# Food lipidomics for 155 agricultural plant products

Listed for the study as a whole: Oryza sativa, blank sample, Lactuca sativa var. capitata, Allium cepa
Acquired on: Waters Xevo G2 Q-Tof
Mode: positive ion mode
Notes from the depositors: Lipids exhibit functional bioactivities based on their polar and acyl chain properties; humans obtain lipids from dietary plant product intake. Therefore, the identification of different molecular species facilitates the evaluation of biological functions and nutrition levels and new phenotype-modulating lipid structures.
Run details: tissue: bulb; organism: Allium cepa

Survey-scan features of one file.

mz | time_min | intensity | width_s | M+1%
129.100 | 7.25 | 4.1e2 | 2 | -
915.781 | 7.25 | 3.6e2 | 3 | -
392.290 | 7.26 | 3.9e2 | 2 | -
1108.949 | 7.26 | 3.2e2 | 1 | -
714.503 | 7.26 | 3.7e2 | 4 | -
715.427 | 7.26 | 3.1e2 | 3 | -
880.723 | 7.26 | 3.0e2 | 2 | -
973.598 | 7.26 | 2.8e2 | 2 | -
982.263 | 7.27 | 3.5e2 | 2 | -
671.453 | 7.27 | 3.5e2 | 3 | -
392.285 | 7.27 | 3.4e2 | 1 | -
1064.882 | 7.27 | 3.2e2 | 2 | -
427.374 | 7.27 | 3.2e2 | 1 | -
170.132 | 7.28 | 8.9e2 | 4 | -
782.555 | 7.28 | 4.5e2 | 4 | -
536.436 | 7.28 | 2.9e2 | 1 | -
573.495 | 7.28 | 2.9e2 | 3 | -
696.461 | 7.28 | 3.5e2 | 2 | -
714.515 | 7.28 | 2.8e2 | 2 | -
171.149 | 7.29 | 4.9e2 | 2 | -
983.266 | 7.29 | 3.2e2 | 3 | 60
1107.904 | 7.29 | 8.2e2 | 2 | 48
688.506 | 7.29 | 7.7e2 | 3 | -
279.161 | 7.29 | 4.6e2 | 4 | -
980.262 | 7.29 | 4.1e2 | 4 | -
167.031 | 7.29 | 3.9e2 | 3 | -
1467.027 | 7.29 | 3.9e2 | 3 | -
207.152 | 7.29 | 2.8e2 | 2 | -
980.280 | 7.30 | 4.9e2 | 2 | -
752.675 | 7.30 | 4.9e2 | 2 | -
690.511 | 7.30 | 4.7e2 | 2 | -
1091.838 | 7.30 | 4.3e2 | 3 | -
118.085 | 7.30 | 2.8e2 | 2 | -
724.671 | 7.31 | 5.9e2 | 2 | -
1107.891 | 7.31 | 7.5e2 | 2 | -
338.343 | 7.31 | 6.2e2 | 2 | -
689.501 | 7.31 | 4.8e2 | 4 | -
712.478 | 7.32 | 5.4e2 | 3 | -
710.458 | 7.32 | 4.2e2 | 2 | -
573.479 | 7.32 | 3.6e2 | 3 | -
784.614 | 7.32 | 3.6e2 | 2 | -
129.103 | 7.32 | 3.3e2 | 4 | -
550.561 | 7.32 | 2.9e2 | 2 | -
251.184 | 7.32 | 2.9e2 | 2 | -
209.089 | 7.32 | 2.8e2 | 2 | -
782.576 | 7.32 | 2.9e2 | 1 | -
872.627 | 7.33 | 5.4e2 | 2 | -
171.148 | 7.33 | 5.6e2 | 2 | -
537.442 | 7.33 | 3.2e2 | 2 | -
715.506 | 7.33 | 3.1e2 | 2 | -
724.687 | 7.33 | 2.9e2 | 2 | 68
760.585 | 7.34 | 3.9e2 | 4 | 72
241.202 | 7.34 | 3.1e2 | 3 | -
149.021 | 7.34 | 7.6e2 | 2 | -
689.471 | 7.35 | 3.3e2 | 1 | -
1078.888 | 7.35 | 3.2e2 | 2 | -
573.488 | 7.36 | 3.1e2 | 3 | -
710.474 | 7.36 | 6.0e2 | 5 | -
167.035 | 7.36 | 4.8e2 | 10 | -
758.577 | 7.36 | 4.2e2 | 2 | -
1093.890 | 7.36 | 3.7e2 | 2 | -
1469.002 | 7.36 | 3.7e2 | 2 | -
914.776 | 7.36 | 3.6e2 | 3 | 77
763.496 | 7.36 | 2.8e2 | 1 | -
207.166 | 7.36 | 6.0e2 | 2 | -
129.099 | 7.36 | 3.2e2 | 5 | -
614.592 | 7.36 | 2.8e2 | 3 | -
691.508 | 7.37 | 4.2e2 | 4 | -
712.482 | 7.37 | 7.1e2 | 3 | -
1078.870 | 7.37 | 3.2e2 | 2 | -
338.345 | 7.38 | 4.8e2 | 1 | -
118.088 | 7.38 | 4.1e2 | 2 | -
782.567 | 7.38 | 3.7e2 | 2 | -
711.463 | 7.38 | 3.6e2 | 3 | -
147.939 | 7.38 | 3.3e2 | 2 | -
537.448 | 7.38 | 3.1e2 | 2 | -
671.461 | 7.38 | 4.7e2 | 2 | -
714.500 | 7.38 | 3.4e2 | 2 | -
1093.917 | 7.38 | 3.1e2 | 2 | -
573.471 | 7.38 | 2.8e2 | 3 | -
921.307 | 7.39 | 7.0e2 | 3 | -
923.327 | 7.39 | 3.5e2 | 2 | -
920.302 | 7.39 | 6.9e2 | 3 | -
1090.893 | 7.39 | 3.0e2 | 2 | -
921.323 | 7.40 | 5.4e2 | 2 | -
740.667 | 7.40 | 3.6e2 | 1 | -
171.152 | 7.40 | 3.3e2 | 5 | -
1092.852 | 7.40 | 3.3e2 | 3 | -
1093.874 | 7.40 | 3.2e2 | 3 | -
913.676 | 7.40 | 7.5e2 | 2 | -
1008.815 | 7.40 | 7.3e2 | 2 | 19
696.461 | 7.41 | 8.2e2 | 2 | -
1083.902 | 7.41 | 6.6e2 | 4 | 75
756.545 | 7.41 | 2.8e2 | 1 | -
693.438 | 7.41 | 4.5e2 | 2 | -
1093.898 | 7.42 | 5.4e2 | 2 | 31
129.100 | 7.42 | 4.7e2 | 1 | -
784.589 | 7.42 | 4.0e2 | 3 | -
893.532 | 7.42 | 3.5e2 | 3 | -
871.565 | 7.42 | 6.8e2 | 2 | -
338.340 | 7.42 | 3.4e2 | 2 | -
295.226 | 7.42 | 3.4e2 | 2 | -
871.578 | 7.42 | 6.0e2 | 1 | 80
689.494 | 7.42 | 5.7e2 | 2 | -
130.052 | 7.43 | 3.2e2 | 2 | -
758.572 | 7.43 | 4.3e2 | 4 | 36
392.286 | 7.43 | 3.9e2 | 2 | -
895.733 | 7.43 | 3.4e2 | 3 | -
673.492 | 7.44 | 3.6e2 | 1 | -
712.480 | 7.44 | 4.8e2 | 3 | -
129.100 | 7.44 | 3.9e2 | 2 | -
784.578 | 7.44 | 3.0e2 | 3 | -
740.691 | 7.45 | 3.5e2 | 2 | -
1466.993 | 7.45 | 3.1e2 | 2 | -
1068.877 | 7.45 | 2.8e2 | 2 | -
933.750 | 7.45 | 8.7e2 | 2 | -
712.503 | 7.45 | 6.5e2 | 3 | -
190.954 | 7.45 | 6.1e2 | 3 | -
537.439 | 7.45 | 5.9e2 | 4 | -
1009.824 | 7.45 | 4.6e2 | 1 | -
241.200 | 7.45 | 4.0e2 | 2 | -
338.338 | 7.46 | 9.0e2 | 2 | -
691.500 | 7.46 | 5.7e2 | 1 | -
171.150 | 7.46 | 4.9e2 | 3 | -
695.464 | 7.46 | 3.4e2 | 8 | -
118.085 | 7.46 | 3.0e2 | 7 | -
167.025 | 7.46 | 2.7e2 | 2 | -
740.667 | 7.47 | 5.1e2 | 4 | -
573.495 | 7.47 | 3.9e2 | 1 | -
671.464 | 7.47 | 3.8e2 | 5 | 50
784.594 | 7.47 | 3.5e2 | 2 | -
1083.888 | 7.47 | 3.3e2 | 2 | -
874.653 | 7.47 | 4.7e2 | 1 | -
1067.859 | 7.47 | 4.6e2 | 1 | -
671.453 | 7.47 | 3.5e2 | 5 | 54
934.753 | 7.47 | 3.1e2 | 1 | -
536.440 | 7.48 | 9.7e2 | 7 | -
710.474 | 7.48 | 7.4e2 | 5 | -
718.528 | 7.48 | 4.2e2 | 2 | -
740.686 | 7.49 | 3.0e2 | 1 | -
766.687 | 7.49 | 5.7e2 | 2 | -
871.565 | 7.49 | 5.0e2 | 2 | -
241.200 | 7.49 | 4.3e2 | 1 | -
1116.892 | 7.49 | 4.1e2 | 2 | -
754.682 | 7.49 | 3.6e2 | 4 | -
760.575 | 7.49 | 2.8e2 | 2 | -
139.045 | 7.49 | 2.8e2 | 2 | -
784.581 | 7.50 | 4.4e2 | 3 | -
854.719 | 7.50 | 7.7e2 | 2 | -
158.154 | 7.50 | 4.2e2 | 2 | -
880.736 | 7.51 | 7.2e2 | 2 | -
129.104 | 7.51 | 3.5e2 | 2 | -
689.490 | 7.52 | 7.3e2 | 5 | -
881.754 | 7.52 | 5.1e2 | 3 | -
1115.874 | 7.52 | 9.2e2 | 6 | -
537.435 | 7.52 | 5.9e2 | 2 | -
1150.952 | 7.52 | 5.5e2 | 2 | -
279.152 | 7.53 | 3.8e2 | 2 | -
1179.947 | 7.53 | 3.0e2 | 3 | -
1137.946 | 7.53 | 2.9e2 | 2 | -
712.490 | 7.53 | 8.3e2 | 4 | -
338.332 | 7.53 | 7.2e2 | 1 | -
1200.794 | 7.53 | 3.3e2 | 4 | -
880.727 | 7.54 | 6.8e2 | 2 | 70
871.574 | 7.54 | 5.8e2 | 6 | -
129.101 | 7.54 | 3.8e2 | 4 | -
199.176 | 7.54 | 3.5e2 | 3 | -
188.962 | 7.54 | 7.2e2 | 2 | -
693.439 | 7.54 | 4.9e2 | 4 | -
1098.899 | 7.54 | 3.0e2 | 3 | -
766.682 | 7.55 | 9.5e2 | 2 | -
767.696 | 7.55 | 5.4e2 | 2 | -
687.622 | 7.55 | 4.5e2 | 4 | -
842.729 | 7.55 | 4.4e2 | 4 | -
1131.872 | 7.55 | 3.2e2 | 2 | -
1116.898 | 7.55 | 3.0e2 | 3 | -
338.345 | 7.55 | 4.7e2 | 2 | -
713.462 | 7.55 | 4.4e2 | 1 | -
766.712 | 7.55 | 4.4e2 | 2 | -
784.597 | 7.55 | 4.1e2 | 2 | -
392.282 | 7.55 | 3.3e2 | 1 | -
690.504 | 7.56 | 6.6e2 | 7 | -
613.552 | 7.56 | 6.5e2 | 2 | -
207.160 | 7.56 | 2.9e2 | 3 | -
536.433 | 7.57 | 8.1e2 | 2 | -
916.778 | 7.57 | 4.6e2 | 2 | -
575.492 | 7.57 | 4.0e2 | 1 | -
760.583 | 7.57 | 3.1e2 | 3 | -
758.567 | 7.57 | 3.1e2 | 7 | -
672.630 | 7.57 | 3.2e2 | 1 | -
614.549 | 7.58 | 3.1e2 | 3 | -
916.815 | 7.58 | 3.3e2 | 2 | -
338.337 | 7.58 | 3.0e2 | 3 | -
711.475 | 7.59 | 3.0e2 | 2 | -
766.699 | 7.59 | 7.6e2 | 3 | 49
631.583 | 7.59 | 6.3e2 | 4 | -
279.162 | 7.59 | 3.6e2 | 6 | -
573.487 | 7.59 | 3.3e2 | 5 | -
190.958 | 7.60 | 7.8e2 | 13 | -
693.454 | 7.60 | 5.3e2 | 1 | -
909.748 | 7.60 | 6.2e2 | 2 | -
279.157 | 7.60 | 5.6e2 | 5 | -
872.602 | 7.60 | 3.0e2 | 2 | -
167.039 | 7.61 | 4.8e2 | 3 | -
671.466 | 7.61 | 4.2e2 | 2 | -
536.424 | 7.61 | 5.4e2 | 3 | -
792.710 | 7.62 | 6.0e2 | 4 | -
392.288 | 7.62 | 6.0e2 | 3 | -
881.753 | 7.62 | 4.1e2 | 1 | -
766.664 | 7.62 | 3.0e2 | 2 | -
880.755 | 7.62 | 3.0e2 | 3 | -
689.503 | 7.63 | 7.6e2 | 2 | -
910.767 | 7.63 | 6.9e2 | 5 | -
1110.909 | 7.63 | 5.6e2 | 2 | -
792.694 | 7.63 | 4.8e2 | 7 | -
872.572 | 7.63 | 4.2e2 | 1 | -
784.582 | 7.63 | 4.9e2 | 2 | -
171.148 | 7.64 | 3.7e2 | 4 | -
754.688 | 7.64 | 9.5e2 | 2 | -
710.476 | 7.64 | 5.0e2 | 9 | -
207.156 | 7.64 | 3.4e2 | 7 | -
574.500 | 7.64 | 3.0e2 | 1 | -
873.578 | 7.64 | 2.9e2 | 2 | -
537.434 | 7.65 | 4.3e2 | 3 | -
965.785 | 7.65 | 3.7e2 | 6 | -
1080.887 | 7.65 | 3.5e2 | 3 | -
1135.923 | 7.66 | 6.5e2 | 2 | -
1055.308 | 7.66 | 5.4e2 | 3 | 55
1092.876 | 7.66 | 5.1e2 | 4 | -
922.790 | 7.66 | 5.0e2 | 4 | -
695.454 | 7.66 | 3.2e2 | 2 | -
1054.314 | 7.67 | 3.8e2 | 5 | -
392.296 | 7.68 | 5.3e2 | 2 | -
538.444 | 7.68 | 3.9e2 | 4 | -
1118.896 | 7.69 | 9.1e2 | 3 | 44
965.798 | 7.69 | 6.1e2 | 4 | -
537.444 | 7.69 | 5.5e2 | 5 | -
950.786 | 7.69 | 5.5e2 | 3 | -
968.784 | 7.69 | 5.0e2 | 4 | 77
901.712 | 7.69 | 3.7e2 | 5 | -
793.713 | 7.69 | 5.9e2 | 4 | -
916.678 | 7.69 | 5.7e2 | 4 | -
915.702 | 7.69 | 5.6e2 | 6 | -
982.810 | 7.69 | 5.2e2 | 6 | 90
985.615 | 7.69 | 4.5e2 | 3 | -
915.659 | 7.69 | 3.9e2 | 4 | -
792.725 | 7.69 | 3.3e2 | 6 | -
968.805 | 7.69 | 3.0e2 | 6 | -
781.702 | 7.70 | 4.5e2 | 4 | -
1012.812 | 7.70 | 3.2e2 | 3 | -
760.586 | 7.70 | 2.9e2 | 6 | -
691.504 | 7.70 | 2.8e2 | 6 | -
1068.891 | 7.71 | 5.2e2 | 3 | -
1025.855 | 7.71 | 4.9e2 | 6 | 60
923.791 | 7.71 | 3.2e2 | 4 | 41
1107.928 | 7.72 | 4.0e2 | 2 | -
171.150 | 7.73 | 4.7e2 | 2 | -
573.493 | 7.73 | 4.0e2 | 4 | -
199.172 | 7.74 | 3.4e2 | 4 | -
994.328 | 7.75 | 7.2e2 | 4 | -
672.463 | 7.75 | 5.7e2 | 3 | -
712.507 | 7.75 | 4.4e2 | 4 | -
858.734 | 7.75 | 4.3e2 | 3 | -
931.801 | 7.75 | 3.5e2 | 2 | -
671.469 | 7.75 | 3.2e2 | 6 | -
690.497 | 7.75 | 7.1e2 | 3 | -
1093.921 | 7.75 | 3.6e2 | 2 | -
1118.877 | 7.75 | 3.3e2 | 4 | 110
995.353 | 7.75 | 3.2e2 | 4 | -
780.705 | 7.75 | 8.5e2 | 5 | -
693.447 | 7.75 | 7.0e2 | 5 | -
537.434 | 7.75 | 6.0e2 | 3 | -
857.758 | 7.76 | 6.5e2 | 5 | -
1119.916 | 7.76 | 3.0e2 | 4 | -
171.134 | 7.76 | 3.0e2 | 2 | -
818.705 | 7.76 | 2.9e2 | 3 | -
392.277 | 7.76 | 2.9e2 | 5 | -
996.818 | 7.76 | 2.9e2 | 4 | -
1116.884 | 7.76 | 9.4e2 | 7 | -
197.082 | 7.76 | 8.5e2 | 4 | -
930.812 | 7.76 | 6.0e2 | 5 | -
338.346 | 7.76 | 5.9e2 | 4 | -
970.600 | 7.76 | 5.9e2 | 4 | -
714.511 | 7.76 | 3.4e2 | 2 | -
782.574 | 7.76 | 2.9e2 | 4 | -
996.332 | 7.77 | 4.2e2 | 2 | -
924.759 | 7.78 | 8.4e2 | 3 | -
689.495 | 7.78 | 5.9e2 | 10 | -
689.636 | 7.78 | 5.5e2 | 4 | -
710.488 | 7.78 | 4.6e2 | 2 | -
1202.800 | 7.78 | 3.2e2 | 3 | -
197.079 | 7.79 | 7.8e2 | 3 | -
690.488 | 7.79 | 7.7e2 | 3 | -
583.509 | 7.79 | 6.4e2 | 4 | -
806.695 | 7.79 | 4.9e2 | 4 | -
908.737 | 7.79 | 3.0e2 | 3 | -
924.781 | 7.79 | 7.6e2 | 3 | -
781.700 | 7.79 | 4.4e2 | 3 | -
818.723 | 7.79 | 4.3e2 | 3 | -
716.514 | 7.79 | 2.8e2 | 4 | -
1116.867 | 7.80 | 7.0e2 | 2 | -
584.513 | 7.80 | 6.5e2 | 3 | -
1152.965 | 7.80 | 3.3e2 | 4 | -
856.500 | 7.80 | 7.3e2 | 3 | -
365.323 | 7.80 | 5.2e2 | 2 | -
565.492 | 7.80 | 3.9e2 | 4 | 39
1097.912 | 7.80 | 3.7e2 | 5 | -
409.388 | 7.80 | 3.5e2 | 2 | -
856.538 | 7.81 | 5.7e2 | 4 | -
583.501 | 7.81 | 5.4e2 | 2 | -
845.743 | 7.82 | 8.1e2 | 6 | -
706.645 | 7.82 | 5.5e2 | 5 | -
207.160 | 7.82 | 5.2e2 | 3 | -
769.710 | 7.82 | 3.8e2 | 2 | -
690.509 | 7.82 | 8.0e2 | 3 | -
713.490 | 7.83 | 4.3e2 | 2 | -
749.617 | 7.83 | 4.2e2 | 3 | 44
923.728 | 7.83 | 3.7e2 | 3 | -
786.589 | 7.83 | 3.6e2 | 4 | -
885.782 | 7.83 | 3.0e2 | 3 | -
711.473 | 7.83 | 2.9e2 | 9 | -
573.494 | 7.83 | 2.9e2 | 3 | -
1111.953 | 7.84 | 7.3e2 | 2 | -
872.569 | 7.84 | 3.4e2 | 4 | -
771.619 | 7.85 | 3.4e2 | 2 | -
847.744 | 7.85 | 2.9e2 | 2 | -
806.730 | 7.85 | 5.5e2 | 3 | -
807.724 | 7.85 | 5.3e2 | 4 | -
691.504 | 7.85 | 3.3e2 | 5 | -
760.587 | 7.85 | 2.8e2 | 2 | -
858.546 | 7.86 | 4.8e2 | 1 | -
714.504 | 7.86 | 3.6e2 | 4 | -
908.751 | 7.86 | 3.4e2 | 2 | -
279.157 | 7.86 | 3.2e2 | 8 | -
794.733 | 7.86 | 4.2e2 | 2 | -
787.579 | 7.86 | 3.3e2 | 7 | -
873.758 | 7.86 | 5.5e2 | 3 | -
716.524 | 7.86 | 3.3e2 | 3 | -
190.959 | 7.87 | 8.2e2 | 3 | -
769.705 | 7.87 | 5.9e2 | 4 | -
871.573 | 7.87 | 5.4e2 | 4 | -
171.149 | 7.87 | 3.3e2 | 3 | -
806.717 | 7.88 | 5.2e2 | 2 | -
688.473 | 7.88 | 8.2e2 | 4 | -
875.710 | 7.88 | 6.6e2 | 3 | 85
188.957 | 7.88 | 5.9e2 | 5 | -
987.842 | 7.88 | 4.2e2 | 5 | -
1142.914 | 7.88 | 3.9e2 | 7 | -
710.469 | 7.89 | 5.5e2 | 3 | -
1139.965 | 7.89 | 2.8e2 | 4 | -
536.439 | 7.89 | 2.8e2 | 8 | -
149.025 | 7.90 | 9.5e2 | 14 | -
688.496 | 7.90 | 9.1e2 | 5 | -
171.141 | 7.90 | 5.1e2 | 3 | -
573.486 | 7.90 | 4.9e2 | 7 | -
1143.892 | 7.90 | 3.0e2 | 8 | 90
891.692 | 7.90 | 2.8e2 | 7 | -
1138.942 | 7.91 | 7.5e2 | 6 | -
149.020 | 7.91 | 5.5e2 | 5 | -
891.679 | 7.91 | 5.4e2 | 6 | -
872.656 | 7.91 | 2.8e2 | 6 | -
1138.982 | 7.93 | 4.6e2 | 7 | -
986.835 | 7.94 | 6.3e2 | 6 | -
170.125 | 7.94 | 5.6e2 | 5 | -
711.488 | 7.94 | 4.4e2 | 9 | -
690.478 | 7.94 | 3.1e2 | 7 | -
940.793 | 7.96 | 7.2e2 | 8 | -
190.962 | 7.96 | 6.8e2 | 4 | -
710.481 | 7.96 | 5.5e2 | 5 | -
970.803 | 7.96 | 5.5e2 | 5 | 59
987.654 | 7.96 | 3.1e2 | 5 | -
897.633 | 7.97 | 9.1e2 | 4 | -
967.799 | 7.97 | 8.5e2 | 6 | -
944.822 | 7.97 | 7.1e2 | 6 | 52
689.489 | 7.97 | 5.6e2 | 11 | -
833.751 | 7.97 | 4.9e2 | 4 | -
919.701 | 7.98 | 5.5e2 | 7 | -
985.824 | 7.98 | 5.4e2 | 6 | -
129.099 | 7.98 | 3.4e2 | 7 | -
940.830 | 7.99 | 7.3e2 | 6 | -
1013.863 | 7.99 | 7.0e2 | 8 | -
391.281 | 8.00 | 9.6e2 | 4 | -
795.729 | 8.00 | 7.5e2 | 9 | -
188.959 | 8.00 | 6.6e2 | 9 | -
823.750 | 8.02 | 3.4e2 | 3 | -
279.161 | 8.03 | 3.6e2 | 2 | -
690.498 | 8.04 | 4.5e2 | 5 | -
409.379 | 8.04 | 3.8e2 | 4 | -
923.784 | 8.04 | 3.7e2 | 6 | -
338.336 | 8.04 | 3.1e2 | 4 | -
167.028 | 8.04 | 2.8e2 | 10 | -
658.618 | 8.05 | 3.0e2 | 4 | -
889.726 | 8.05 | 7.3e2 | 6 | 66
940.807 | 8.05 | 5.6e2 | 2 | -
1128.296 | 8.05 | 3.9e2 | 3 | 40
821.736 | 8.06 | 8.7e2 | 6 | 38
922.779 | 8.06 | 5.0e2 | 5 | -
886.746 | 8.07 | 7.0e2 | 5 | -
392.283 | 8.07 | 4.8e2 | 11 | -
955.817 | 8.07 | 4.1e2 | 4 | -
